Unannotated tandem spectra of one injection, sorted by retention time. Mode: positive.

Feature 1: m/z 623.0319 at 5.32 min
strong (>30%): 623.0323 540.0055 477.9891 558.0158
medium (5-30%): 475.9930 455.9871 393.9703 415.9706 541.0086 413.9759 331.9530 351.9589 457.9827
weak (<5%): 559.0202 289.9453 353.9568 333.9499 269.9345 395.9654 373.9622

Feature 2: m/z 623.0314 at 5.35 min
strong (>30%): 623.0316 540.0053 477.9885 558.0167
medium (5-30%): 475.9917 393.9696 455.9866 413.9758 541.0062 415.9729 331.9543 351.9599
weak (<5%): 457.9856 289.9419 353.9551 373.9663 125.9914 287.9464

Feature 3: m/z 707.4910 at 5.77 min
strong (>30%): 707.4926
weak (<5%): 341.2670

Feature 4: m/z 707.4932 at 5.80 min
strong (>30%): 707.4915
medium (5-30%): 341.2725 184.0740 182.3350

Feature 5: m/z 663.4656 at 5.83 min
strong (>30%): 663.4678
medium (5-30%): 184.0758 185.0724

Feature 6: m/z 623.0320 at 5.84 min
strong (>30%): 623.0321 540.0057
medium (5-30%): 477.9892 558.0165 115.0863 475.9952 393.9710 455.9873 541.0076 413.9776 415.9736 365.3175 383.3276 331.9557 351.9592
weak (<5%): 289.9421 287.9474 457.9826 395.9651 366.3060 620.4423 559.0226 291.9376

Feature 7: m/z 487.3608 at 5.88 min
strong (>30%): 487.3613
medium (5-30%): 485.1105

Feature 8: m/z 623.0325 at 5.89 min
strong (>30%): 623.0317 540.0054 558.0160 477.9882
medium (5-30%): 115.0870 475.9935 455.9890 393.9705 365.3156 415.9713 383.3279 541.0089 413.9759 331.9523 351.9605 366.3023 457.9834
weak (<5%): 353.9583 289.9420 116.0715 125.9910

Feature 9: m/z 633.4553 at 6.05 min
strong (>30%): 633.4555
weak (<5%): 495.4412

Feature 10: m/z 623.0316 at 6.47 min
strong (>30%): 623.0319 540.0054
medium (5-30%): 477.9886 558.0169 475.9923 455.9865 393.9701 115.0868 415.9703 413.9756 331.9538 541.0064 365.3157 351.9594 383.3260
weak (<5%): 457.9862 289.9429 287.9464 478.9847

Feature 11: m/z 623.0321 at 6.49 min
strong (>30%): 623.0327 540.0068
medium (5-30%): 477.9895 558.0169 393.9712 475.9944 455.9878 115.0870 413.9778 541.0045 415.9727 331.9528 365.3195 351.9597
weak (<5%): 457.9880 559.0174 383.3305 289.9443 287.9464 353.9534

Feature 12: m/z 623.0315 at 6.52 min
strong (>30%): 623.0320 540.0062
medium (5-30%): 558.0159 477.9891 475.9948 393.9699 455.9859 415.9717 413.9763 331.9553 541.0101 115.0868 351.9639 289.9408 365.3183
weak (<5%): 373.9663 457.9825 383.3268 559.0176 291.9374

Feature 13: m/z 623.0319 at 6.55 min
strong (>30%): 623.0325 540.0051 558.0171
medium (5-30%): 477.9890 475.9940 393.9697 455.9871 415.9719 541.0082 331.9538 115.0868 413.9771 289.9430 351.9590 457.9821
weak (<5%): 373.9637 559.0185 365.3177 353.9536 478.9836 269.9373

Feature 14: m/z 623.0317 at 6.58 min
strong (>30%): 623.0315 540.0056
medium (5-30%): 477.9904 558.0167 475.9939 455.9879 393.9716 541.0101 413.9746 415.9716 115.0869 331.9543 351.9607 329.9585
weak (<5%): 289.9431 457.9828 353.9554 365.3161 311.9479 333.9485

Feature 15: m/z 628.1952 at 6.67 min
strong (>30%): 355.0695 299.0623 223.0631 285.0118 115.0875 356.0696 359.0280
medium (5-30%): 371.1027 365.3159 357.0685 625.5515 225.0427 383.3299 300.0608 626.5575 224.0640 366.3130 429.0873 286.0094 303.0217 301.0626 347.3010 281.0542 297.0838 73.0479 384.3330 625.0463 116.0902 360.0315 149.0457 167.0550 266.9968 287.0056 133.0950 358.0664 91.0578

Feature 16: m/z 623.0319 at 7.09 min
strong (>30%): 623.0320 540.0058 477.9884
medium (5-30%): 558.0167 475.9941 393.9699 455.9872 413.9766 541.0102 415.9733 331.9530 289.9439
weak (<5%): 457.9832 351.9617 373.9626 478.9923 391.9745 559.0190 353.9557 329.9579

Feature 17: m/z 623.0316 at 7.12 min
strong (>30%): 623.0317 540.0049
medium (5-30%): 477.9898 558.0156 393.9700 475.9925 455.9872 415.9736 541.0067 413.9767 331.9538 351.9596
weak (<5%): 289.9420 353.9567 395.9694 457.9818 559.0147

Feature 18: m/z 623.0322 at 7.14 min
strong (>30%): 623.0323 540.0056 477.9897
medium (5-30%): 558.0157 475.9923 393.9686 455.9876 413.9763 415.9715 541.0087 331.9531 351.9606
weak (<5%): 289.9439 559.0173 457.9823 329.9625

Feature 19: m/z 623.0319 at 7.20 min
strong (>30%): 623.0322 540.0056 477.9902
medium (5-30%): 558.0171 475.9929 393.9697 455.9860 415.9731 413.9780 541.0100 351.9598 331.9542
weak (<5%): 457.9818 353.9554 478.9922 289.9431 287.9461 559.0204 395.9668

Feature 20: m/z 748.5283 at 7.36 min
strong (>30%): 117.0915 175.1334 233.1756 438.2861 583.3895 115.0744 409.2672 699.4703 81.0308 186.1234 525.8572 409.7682 496.3245 505.3357 679.4564
medium (5-30%): 525.3475 99.0807 641.9411 621.4172 737.5038 87.0457 108.0847 641.4344 554.8703 429.2836 389.2464 344.2199 670.4572 437.2781 665.4436 447.2893 380.2460 215.1487 554.3785 342.2195 576.3939

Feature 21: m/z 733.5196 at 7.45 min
strong (>30%): 117.0911 175.1338 233.1745 409.2678 99.0805 186.1243 438.2893 496.3320 467.3073 81.0326 380.2472 157.1225
medium (5-30%): 415.9382 505.3326 454.9678 389.2490 115.0770 166.1268 525.3513 435.2886 554.3786 108.0874 612.9150 493.6649 244.1653 416.2766 554.8698 583.3956 215.1448 447.2912 291.2186 641.4392 670.4600 563.3732 331.2058 429.2785

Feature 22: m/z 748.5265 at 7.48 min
strong (>30%): 117.0926 175.1324 233.1752 108.0866 409.2666 87.0449 547.3596 186.1253 157.1212 115.0755 166.1280 438.2906 467.3086 583.3940
medium (5-30%): 447.2951 612.4152 496.3308 641.4346 389.2445 525.3494 273.1913 554.3718 215.1459 244.1675 746.2614 438.7872 670.4616 518.3411 746.5118 380.2408 489.3225 699.4771 737.4977 195.1512 497.3295 671.4548

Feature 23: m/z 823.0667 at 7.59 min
strong (>30%): 823.0644
medium (5-30%): 175.1320 117.0909 137.1058 115.0779 108.0856 233.1785 157.1215 569.3776 693.4625 447.2949 460.3059 496.3331 371.2398 467.3044 99.0806 819.8120 786.5338 554.8722 612.4040 583.3915 215.1443 505.3290 621.4092 357.2277 186.1237 679.4492 670.9579 255.1555 166.1286 431.2784 533.3494 496.8293 525.8577 507.9972 634.4246

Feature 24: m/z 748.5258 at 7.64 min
strong (>30%): 117.0906 175.1328 746.2621 496.3328 186.1254 583.3939 554.3658 467.3106 409.2682 115.0754 157.1228 233.1749 746.0115 380.2458 746.5063 737.5037 670.4548 525.3510 438.7899 438.2903 108.0860 525.8504 612.9163 402.2581 554.8724 489.3202 547.3618 389.2527 371.2374 137.1086 291.2166 641.4326 699.9786 612.4144 99.0795
medium (5-30%): 380.7520

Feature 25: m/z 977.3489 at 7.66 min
strong (>30%): 977.3490
medium (5-30%): 175.1330 117.0913 641.4288 554.3741 157.1211 233.1776 409.2700 496.3326 496.8345 176.1375 438.2902 612.9127 467.3076 853.5754 583.8892 206.1408 525.3488 583.3990 670.4587 670.9647 728.5029 99.0795 115.0759 389.2473 969.6704 669.9523 699.4715 786.5320 641.9356
weak (<5%): 159.1384 101.0948 563.3801 291.2158 525.8589 621.4208

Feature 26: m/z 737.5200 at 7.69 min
strong (>30%): 175.1329 117.0919 735.2549 467.3094 554.3714 496.3322 438.2896 612.4146 735.5011 735.7552 186.1240 409.2662 233.1761 583.3946 380.2455 157.1192 525.3515 641.9311 473.9811 735.0018 435.2885 429.2786 447.2908 215.1467 554.8697 496.8350 612.9133 137.1071 438.7870 389.2515 679.4557 415.9388 728.9993 87.0464 670.4563 641.4393

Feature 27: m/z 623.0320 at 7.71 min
strong (>30%): 623.0336 540.0062 558.0158 477.9891
medium (5-30%): 475.9930 393.9705 455.9858 415.9746 413.9773 331.9521 541.0071 289.9448 351.9569 457.9843 395.9685 329.9594 353.9542
weak (<5%): 290.9291 620.4354 269.9401 559.0220 373.9617 394.9734 311.9444

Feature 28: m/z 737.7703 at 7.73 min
strong (>30%): 175.1320 117.0909 496.3292 554.3690 186.1242 409.2679 735.5021 735.2532 233.1752 525.3497 438.2879 554.8763 157.1223 380.2470 496.8318 313.1967 583.3892 583.8967 525.8507 728.4969 641.9342 429.2799 467.3085 735.7569 670.4564 670.9629 612.4199 166.1293 108.0854 679.4571 137.1072 409.7711 215.1481 435.2853 505.3327
medium (5-30%): 99.0811

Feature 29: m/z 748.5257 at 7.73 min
strong (>30%): 117.0908 554.3774 467.3084 525.3514 496.3334 115.0762 746.5150 670.4556 496.8319 175.1360 746.2646 612.9155 612.4163 746.0046 215.1476 380.2463 547.8626 157.1223 489.3266 583.3956 438.2864 409.2696 438.7925 233.1731 554.8748 737.5024 435.2810 641.4331 670.9537 605.4048 493.3341 576.3823 518.8470 291.2124 634.4229 489.8209

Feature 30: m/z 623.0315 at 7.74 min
strong (>30%): 623.0327 540.0052 477.9899
medium (5-30%): 558.0171 393.9702 475.9952 455.9856 413.9745 415.9716 331.9557 541.0101 559.0189
weak (<5%): 457.9814 351.9561 289.9428 620.4468 395.9704 125.9929

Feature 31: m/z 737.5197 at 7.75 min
strong (>30%): 175.1325 735.7595 735.2537 467.3087 554.3704 612.4136 117.0910 409.2690 735.5023 233.1747 525.3481 641.4378 438.2883 186.1250 612.9149 447.2962 496.3295 670.4573 679.4550 415.9376 389.2507 473.9792 583.3921 166.1284 467.8078 157.1208 215.1459 244.1661 525.8489 380.2472 108.0857 137.1070 699.4774 641.9371 496.8363 621.4180

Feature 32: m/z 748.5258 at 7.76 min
strong (>30%): 496.3315 612.4139 117.0918 438.2886 525.3502 641.4350 409.2650 496.8340 175.1315 554.3734 583.3979 186.1253 746.2633 746.0113 467.3051 746.5054 746.7699 699.4756 612.9235 737.5001 583.8960 380.2491 431.2812 663.4436 87.0456 554.8757 518.3449 389.2509 409.7703 525.8486 547.3600 215.1454 505.3348 670.4589 489.3209 634.4268

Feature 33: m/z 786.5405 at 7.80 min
strong (>30%): 786.5396
medium (5-30%): 117.0915 175.1342 496.3278 233.1739
weak (<5%): 670.4587 115.0756 525.3484 157.1217 783.5366 409.2776 554.3726 649.4351 99.0810 438.2942 699.9838 612.4148 186.1246 503.3294 446.2910 467.8087 467.3127 447.3013 641.9347 460.3028 371.2419 493.6662 537.3577 612.9183 621.4171 583.3926 554.8763 206.1410 166.1259 620.4116 351.2202

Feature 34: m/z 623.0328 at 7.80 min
strong (>30%): 623.0324 540.0059
medium (5-30%): 477.9881 558.0139 475.9919 541.0096 455.9848 415.9729 393.9701 413.9772 331.9541 351.9582 289.9439
weak (<5%): 457.9836 620.4456 349.9601 309.9523 373.9648 329.9552

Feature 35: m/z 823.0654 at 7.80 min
strong (>30%): 823.0632
medium (5-30%): 117.0924 175.1331 157.1222 819.5583 166.1293 786.5422 99.0797 233.1780 641.4303 108.0872 505.3339 186.1266 489.3205 518.3437 649.4296 583.3928 496.3354 722.9890 195.1479 436.2806 820.0547
weak (<5%): 737.5056 493.9905 473.9817 409.2664 533.3539 783.5123 454.9639 351.2231 87.0478 215.1429 255.1529 429.2794 475.3062 504.3235

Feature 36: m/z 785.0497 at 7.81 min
strong (>30%): 117.0914 782.5314 157.1223 782.7798 233.1742 739.0079 99.0819 641.4363 783.2868 554.3727 783.5320 115.0760 273.1878 467.3119 175.1330 460.3050 783.0411 108.0867 562.3713 186.1226 87.0452 166.1265 583.3983 459.9665 215.1417 699.4763 525.3594 474.3128 371.2475 313.2051 195.1500 401.9279 402.2573 449.9615 603.4031 729.0046

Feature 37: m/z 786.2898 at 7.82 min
strong (>30%): 786.2897
medium (5-30%): 117.0910 175.1335 467.3077 783.0338
weak (<5%): 496.3288 783.2811 409.2697 554.3758 583.3923 438.2878 641.4355 233.1750 186.1231 670.4619 783.5394 525.3467 459.9646 671.4592 525.8557 108.0874 498.6625 728.5007 380.2461 99.0830 612.4137 101.0964 620.4057 482.3180 497.3410 670.9650 115.0760 526.3544 782.7850 576.3904 782.5329

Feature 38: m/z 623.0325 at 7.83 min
strong (>30%): 623.0321 540.0054
medium (5-30%): 558.0156 477.9898 475.9915 455.9860 415.9725 393.9698 413.9733 541.0102 331.9547
weak (<5%): 351.9598 287.9492 291.9395 395.9662 353.9589 559.0140

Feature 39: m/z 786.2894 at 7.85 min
strong (>30%): 786.2903
medium (5-30%): 175.1322 783.0357 117.0908
weak (<5%): 233.1734 467.3102 583.3909 554.8745 496.3297 783.2809 438.2834 99.0814 612.4153 157.1225 115.0755 679.4653 81.0314 621.4163 737.5120 409.2700 699.4776 749.7629 493.6629 649.9370 166.1280 482.3148 757.5217 783.5345 554.3727 186.1265 429.2785 505.3354 273.1867 641.4315 108.0854 722.4810

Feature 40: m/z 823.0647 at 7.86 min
strong (>30%): 823.0634
medium (5-30%): 233.1753 157.1226 117.0907 819.5477 175.1327 186.1256 819.3135 786.5433 115.0760 613.4164 612.4186 467.3055 468.2998 786.2933 438.2896 663.4463 177.1163 525.3516 737.4966 469.9684 517.3439
weak (<5%): 679.4716 656.4310 670.4611 576.0465 373.2475 409.2736 819.8096 395.2476 432.2712 540.3503 503.3272 518.8541 685.4520 99.0821

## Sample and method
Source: Akkermansia muciniphila
MS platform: impact HD
Study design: An Akkermansia muciniphila biosynthetic gene cluster cloned in a vector (pCap05) was expressed in E. coli BL21. Extracts of BL21 cultures carrying the vector are compared with other cultures, the native Akkermansia, and media blanks to find the cluster's products.
Sample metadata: extract: methanol-water (4:1)
Title: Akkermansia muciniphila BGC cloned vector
